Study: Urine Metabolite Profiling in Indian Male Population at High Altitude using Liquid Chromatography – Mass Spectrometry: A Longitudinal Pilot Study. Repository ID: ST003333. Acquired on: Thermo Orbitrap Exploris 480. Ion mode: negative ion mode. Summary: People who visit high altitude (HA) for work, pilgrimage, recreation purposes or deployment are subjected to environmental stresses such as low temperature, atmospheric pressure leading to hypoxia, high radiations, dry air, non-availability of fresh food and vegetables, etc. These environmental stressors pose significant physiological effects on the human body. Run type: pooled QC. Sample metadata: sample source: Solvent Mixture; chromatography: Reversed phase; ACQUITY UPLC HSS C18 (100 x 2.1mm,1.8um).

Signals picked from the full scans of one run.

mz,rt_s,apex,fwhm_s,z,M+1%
355.0655,274,2.1e6,4,-,-
228.0326,275,1.1e7,5,1,15
234.0795,275,1.0e7,4,1,16
175.0968,275,9.9e6,7,1,10
217.0167,275,7.2e6,5,-,-
333.0814,275,7.1e6,6,1,18
347.0869,275,6.9e6,5,1,23
389.1073,275,6.4e6,5,1,18
275.1125,275,5.5e6,6,1,15
278.0692,275,4.9e6,7,-,-
271.0812,275,4.4e6,4,-,-
339.0705,275,3.0e6,6,-,-
203.0817,275,2.7e6,4,-,-
517.1110,275,2.7e6,4,-,-
183.0291,275,2.6e6,6,-,-
168.0057,275,2.0e6,5,-,-
247.0271,276,1.5e7,9,1,10
303.0167,276,9.0e6,4,-,-
246.0972,276,7.0e6,4,-,-
531.1267,276,6.7e6,4,-,-
397.0905,276,6.6e6,5,-,-
670.2076,276,4.6e6,4,-,-
358.0765,276,4.3e6,5,-,-
300.1210,276,4.0e6,5,-,-
547.1581,276,3.7e6,7,-,-
675.2594,276,3.6e6,4,1,24
263.1124,276,3.5e6,4,-,-
321.1055,276,3.2e6,5,-,-
605.1634,276,3.1e6,4,-,-
306.9940,276,3.0e6,4,-,-
202.1077,276,2.9e6,4,-,-
387.1279,276,2.6e6,7,-,-
281.1133,276,2.5e6,4,-,-
347.1332,276,2.4e6,10,-,-
336.1187,276,2.3e6,5,-,-
199.0604,276,2.3e6,5,-,-
268.0815,277,1.2e7,8,1,14
654.2129,277,9.6e6,4,1,34
570.1378,277,6.2e6,3,-,-
279.0532,277,5.9e6,5,-,-
528.1273,277,5.2e6,4,-,-
377.0531,277,4.0e6,4,-,-
424.1959,277,2.3e6,5,-,-
302.0326,277,2.2e6,8,-,-
139.0395,278,5.2e6,3,-,-
214.1076,278,3.8e6,5,-,-
327.1073,278,3.6e6,4,-,-
291.0168,278,3.3e6,6,-,-
519.1266,278,2.4e6,4,-,-
383.0967,279,7.8e6,5,-,-
231.0864,279,7.8e6,11,1,13
245.0115,279,6.0e6,5,-,-
242.9958,279,4.9e6,6,-,-
330.1657,279,4.8e6,5,1,26
335.1335,279,3.8e6,5,-,-
643.2332,279,3.8e6,4,-,-
373.1124,279,3.5e6,15,-,-
363.1645,279,2.8e6,10,-,-
241.1072,279,2.6e6,15,-,-
310.0412,279,2.5e6,8,-,-
259.9859,279,2.4e6,5,-,-
312.0713,279,2.1e6,4,-,-
258.0430,280,1.5e7,4,1,13
253.1183,280,9.7e6,4,-,-
229.1184,280,9.5e6,5,-,-
529.1177,280,9.2e6,7,1,21
139.0396,280,8.0e6,6,1,10
518.1129,280,4.9e6,4,-,-
197.8071,280,4.6e6,9,-,-
688.1347,280,4.6e6,5,1,51
194.0815,280,4.1e6,5,-,-
215.9964,280,3.9e6,5,-,-
195.8100,280,3.8e6,9,-,-
124.0162,280,2.0e6,9,-,-
225.0758,281,1.1e7,4,1,16
157.0500,281,1.1e7,6,-,-
373.0760,281,1.0e7,5,1,19
385.1123,281,7.1e6,5,1,21
291.0975,281,6.1e6,5,-,-
219.9955,281,4.3e6,10,-,-
347.1696,281,3.6e6,5,-,-
327.0708,281,3.5e6,5,-,-
426.1023,281,2.7e6,4,-,-
199.8041,281,2.6e6,11,-,-
366.1211,281,2.5e6,4,-,-
252.0867,281,2.4e6,6,-,-
181.0711,281,2.3e6,21,-,-
313.0552,281,2.2e6,5,-,-
460.9811,281,1.9e6,5,-,-
261.0869,282,1.7e7,5,1,14
279.0975,282,1.3e7,4,1,18
209.0671,282,9.0e6,4,-,-
345.0811,282,7.0e6,4,1,13
151.0395,282,6.7e6,7,-,-
391.2069,282,3.3e6,6,-,-
436.1441,282,3.3e6,5,-,-
374.1553,282,2.8e6,7,-,-
331.0658,282,2.7e6,4,-,-
415.1592,282,2.6e6,5,-,-
215.0916,283,1.2e7,6,1,11
